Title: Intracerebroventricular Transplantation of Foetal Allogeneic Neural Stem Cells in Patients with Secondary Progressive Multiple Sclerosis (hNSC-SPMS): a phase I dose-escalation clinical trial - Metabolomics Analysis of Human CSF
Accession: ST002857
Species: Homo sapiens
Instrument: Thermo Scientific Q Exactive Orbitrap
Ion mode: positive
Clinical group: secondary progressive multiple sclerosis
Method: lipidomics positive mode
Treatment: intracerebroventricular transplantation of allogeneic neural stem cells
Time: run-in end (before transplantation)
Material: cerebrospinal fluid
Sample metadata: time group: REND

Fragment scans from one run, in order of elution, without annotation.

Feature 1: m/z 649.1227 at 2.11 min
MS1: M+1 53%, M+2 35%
strong (>30%): 67.9771 127.9774 220.9997 236.8725 376.3361

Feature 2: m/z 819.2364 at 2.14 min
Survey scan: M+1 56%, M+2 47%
strong (>30%): 59.0613
medium (5-30%): 133.1068 151.1297 154.0649 516.5214 635.5999

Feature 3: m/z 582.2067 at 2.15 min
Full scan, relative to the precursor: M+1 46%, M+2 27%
strong (>30%): 62.9825 140.1008 219.8265 269.7485 322.2708 449.0418 574.2693

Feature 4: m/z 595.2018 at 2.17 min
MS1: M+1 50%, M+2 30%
strong (>30%): 59.0613
medium (5-30%): 91.0579

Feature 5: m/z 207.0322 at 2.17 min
strong (>30%): 62.7387 63.3515 64.6548 68.9016 79.2434 84.5020 85.8314 143.5751 192.6404

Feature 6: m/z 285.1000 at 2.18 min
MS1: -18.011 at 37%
strong (>30%): 225.0427 227.0409
medium (5-30%): 225.0619 227.0213 229.0205 268.9779
weak (<5%): 226.0426 229.0004

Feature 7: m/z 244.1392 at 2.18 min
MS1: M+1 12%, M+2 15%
strong (>30%): 119.0191 137.0295 142.0349 160.0454 161.0658 179.0764
medium (5-30%): 101.0092 184.0816 226.0624 228.0413

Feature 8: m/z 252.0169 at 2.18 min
strong (>30%): 103.9529 139.8635 167.0556 168.0552 229.0013 230.9978 247.0123

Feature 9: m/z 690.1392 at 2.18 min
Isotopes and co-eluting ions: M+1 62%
strong (>30%): 106.8876 128.0574 155.0273 334.0617 344.9362 553.6342 634.4470 649.8732

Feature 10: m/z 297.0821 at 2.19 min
strong (>30%): 281.0506 283.0303
medium (5-30%): 73.0476 91.0579 225.0428 256.2629 265.0208 266.9987

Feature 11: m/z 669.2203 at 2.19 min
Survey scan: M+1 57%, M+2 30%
strong (>30%): 59.0613
weak (<5%): 473.1618

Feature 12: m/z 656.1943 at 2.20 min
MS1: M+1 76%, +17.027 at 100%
strong (>30%): 91.0580
medium (5-30%): 56.9805 58.7259 59.7483 63.8152 65.7312 73.0475 93.1456 108.7638 111.6092 193.2642

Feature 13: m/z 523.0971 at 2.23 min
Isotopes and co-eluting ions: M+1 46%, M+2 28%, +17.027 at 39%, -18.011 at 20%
strong (>30%): 91.0580 359.0275
medium (5-30%): 73.0476 167.0549 225.0424 285.0087 299.0617 301.0592 344.9766 418.9951 431.8782
weak (<5%): 236.8829

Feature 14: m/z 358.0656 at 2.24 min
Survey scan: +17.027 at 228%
strong (>30%): 91.0580 191.1068 288.0079 300.0618
medium (5-30%): 55.0468 73.0476 92.0571 93.0548 111.9970 135.0796 225.0624 286.0097 287.0061 299.0593 306.0150 358.0663

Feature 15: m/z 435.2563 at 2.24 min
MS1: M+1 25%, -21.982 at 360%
strong (>30%): 54.2303 63.1833 66.8505 78.4108 92.1556 96.5044 122.3751 332.8907 351.9109 409.3417

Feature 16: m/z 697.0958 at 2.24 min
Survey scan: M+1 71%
strong (>30%): 67.0955 118.0400 394.3871 473.7430 533.8551

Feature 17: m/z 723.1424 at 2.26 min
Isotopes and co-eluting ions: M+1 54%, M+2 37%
strong (>30%): 80.1219 82.7109 94.4580 100.1513 132.7712 157.3054 212.4452

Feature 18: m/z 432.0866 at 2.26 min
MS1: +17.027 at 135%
strong (>30%): 91.0580 93.0541 107.1346 116.1015 231.9017 340.2624 349.8559 362.0260 400.4345
medium (5-30%): 55.9523 80.0039 127.9992 167.0568

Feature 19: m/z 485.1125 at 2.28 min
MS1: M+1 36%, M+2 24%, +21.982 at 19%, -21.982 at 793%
strong (>30%): 57.8678 58.9828 78.7473 300.7031 485.1113

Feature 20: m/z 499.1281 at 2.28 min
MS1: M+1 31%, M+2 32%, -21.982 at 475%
strong (>30%): 499.1275
medium (5-30%): 58.9931 272.2569 339.9172

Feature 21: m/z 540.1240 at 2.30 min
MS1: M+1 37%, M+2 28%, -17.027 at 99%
strong (>30%): 91.0581 418.9943
medium (5-30%): 73.0476 92.9572 167.0552 223.0640 225.0420 229.2055 299.0609 357.0695 358.0685 359.0293

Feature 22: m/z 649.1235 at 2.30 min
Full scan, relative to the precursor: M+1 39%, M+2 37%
strong (>30%): 126.4670 155.9285 298.1028 348.1294

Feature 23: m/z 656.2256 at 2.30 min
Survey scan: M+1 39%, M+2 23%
strong (>30%): 55.9596 91.0579 92.0952 130.1477

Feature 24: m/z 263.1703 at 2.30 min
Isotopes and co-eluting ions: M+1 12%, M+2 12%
strong (>30%): 119.0191 137.0297 161.0658 179.0763
medium (5-30%): 101.0091 174.1279 179.0528
weak (<5%): 54.0603 55.0664 161.0415

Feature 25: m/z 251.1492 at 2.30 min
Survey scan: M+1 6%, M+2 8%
strong (>30%): 167.0556
medium (5-30%): 135.0804 149.0450 209.1022
weak (<5%): 56.9977

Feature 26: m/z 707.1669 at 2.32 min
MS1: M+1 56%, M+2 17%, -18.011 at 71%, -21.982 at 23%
strong (>30%): 91.0579 95.0550 130.1746 240.9793 243.1485 675.7114 707.1596

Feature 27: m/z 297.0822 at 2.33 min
strong (>30%): 283.0302
medium (5-30%): 73.0475 91.0578 225.0425 227.0217 237.0795 256.2642 266.9998 281.0503
weak (<5%): 243.2269

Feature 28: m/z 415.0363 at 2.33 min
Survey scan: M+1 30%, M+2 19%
strong (>30%): 91.0580 344.9764
medium (5-30%): 73.0476 119.0858 285.0096 355.0699 415.0375

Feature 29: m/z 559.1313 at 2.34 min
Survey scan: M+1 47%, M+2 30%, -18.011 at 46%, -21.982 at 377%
strong (>30%): 264.1354 559.1276
medium (5-30%): 50.0682 67.9984

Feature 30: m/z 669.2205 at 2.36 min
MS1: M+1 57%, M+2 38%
strong (>30%): 59.0613

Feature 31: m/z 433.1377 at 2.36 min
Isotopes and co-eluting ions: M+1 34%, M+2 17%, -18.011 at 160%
strong (>30%): 91.0580 344.9766 359.0287
medium (5-30%): 54.0475 59.0731 73.0476 125.1581 136.1219 284.8451 346.9771

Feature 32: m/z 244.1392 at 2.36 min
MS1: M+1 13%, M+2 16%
strong (>30%): 119.0191 137.0295 142.0350 160.0455 161.0659 179.0764
medium (5-30%): 101.0091 184.0812 228.0408
weak (<5%): 226.0606

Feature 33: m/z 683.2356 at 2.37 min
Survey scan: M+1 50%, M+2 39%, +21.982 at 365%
strong (>30%): 59.0613 290.3166
medium (5-30%): 54.7737 63.5890 214.4954 315.4294

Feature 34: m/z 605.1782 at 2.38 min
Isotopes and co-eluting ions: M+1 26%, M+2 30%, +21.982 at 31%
strong (>30%): 60.0380 163.1717 313.7258 371.3566 378.6786 488.9905 583.3397

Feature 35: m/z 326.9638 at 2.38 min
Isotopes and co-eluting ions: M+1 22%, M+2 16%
strong (>30%): 57.9653 58.0639 225.0417 269.7058

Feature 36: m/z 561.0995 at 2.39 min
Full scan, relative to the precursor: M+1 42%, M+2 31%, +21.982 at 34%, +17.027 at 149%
strong (>30%): 54.0137 76.0831 159.9607 185.9121 196.9881 219.7934 352.6541 372.2230 398.7151 447.0467 528.4720

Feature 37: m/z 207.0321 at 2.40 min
strong (>30%): 50.8673 51.6642 55.2217 55.3160 55.5057 55.7911 71.2454 74.9054 76.6493 85.3164 108.5524 117.6011 123.4623 137.2572 145.8469 178.6545 199.2102

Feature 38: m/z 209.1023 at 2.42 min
strong (>30%): 135.0806 149.0234 167.0555
medium (5-30%): 149.0433 169.0347
weak (<5%): 107.0495 209.1011

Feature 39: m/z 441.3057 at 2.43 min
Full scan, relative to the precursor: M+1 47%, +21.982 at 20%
strong (>30%): 58.9987 138.9658 167.9493 175.0452 315.2226 361.4288

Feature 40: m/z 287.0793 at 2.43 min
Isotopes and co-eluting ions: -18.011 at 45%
strong (>30%): 227.0221 227.0414
medium (5-30%): 55.0175 70.9057 71.9568 72.0321 89.8637

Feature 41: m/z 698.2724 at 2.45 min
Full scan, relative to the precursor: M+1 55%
strong (>30%): 116.1392 241.9386 280.8628 298.2932 314.7183 344.3677 461.7203 503.3287

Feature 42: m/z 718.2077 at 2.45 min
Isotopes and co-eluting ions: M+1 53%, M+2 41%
strong (>30%): 63.6000 70.0732 77.6697 112.3904 140.5141 179.6018 179.7175 243.8325 266.0376

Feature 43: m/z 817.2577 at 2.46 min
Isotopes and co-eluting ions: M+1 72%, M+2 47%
strong (>30%): 59.0613
medium (5-30%): 69.8163 92.1612 125.4001 132.4041 135.7671 322.5855 434.0704

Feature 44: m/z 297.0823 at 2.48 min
strong (>30%): 91.0580 281.0503 283.0303
medium (5-30%): 73.0477 200.1351 225.0432 237.0797 256.2634 261.9906 266.9985
weak (<5%): 85.9333

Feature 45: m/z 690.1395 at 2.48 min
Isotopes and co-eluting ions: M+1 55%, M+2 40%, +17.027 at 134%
strong (>30%): 91.0583 167.0564 534.9687
medium (5-30%): 67.8883 86.9091 93.1152 276.2072 489.4051 650.1125

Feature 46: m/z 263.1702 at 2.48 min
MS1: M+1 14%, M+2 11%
strong (>30%): 119.0192 137.0296 161.0658 179.0762
medium (5-30%): 86.0049 104.9928 149.0990 161.0407 179.0516 208.2475
weak (<5%): 61.9905 73.0618

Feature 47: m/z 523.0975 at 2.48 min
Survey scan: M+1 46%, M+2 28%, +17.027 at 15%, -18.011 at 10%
strong (>30%): 91.0581
medium (5-30%): 73.0477 167.0552 359.0279 416.8456 418.9949 422.3135

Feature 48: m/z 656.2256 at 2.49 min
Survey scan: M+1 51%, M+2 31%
strong (>30%): 59.0611 91.0583 167.0550 257.7409 523.5170 530.3668 622.4562

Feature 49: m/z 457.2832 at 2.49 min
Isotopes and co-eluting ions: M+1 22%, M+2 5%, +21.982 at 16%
strong (>30%): 89.0725 247.9025 278.7152 341.2361

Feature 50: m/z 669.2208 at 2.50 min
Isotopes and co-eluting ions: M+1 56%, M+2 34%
strong (>30%): 59.0613
medium (5-30%): 91.0579

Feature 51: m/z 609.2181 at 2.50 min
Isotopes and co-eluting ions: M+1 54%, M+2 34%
strong (>30%): 59.0613
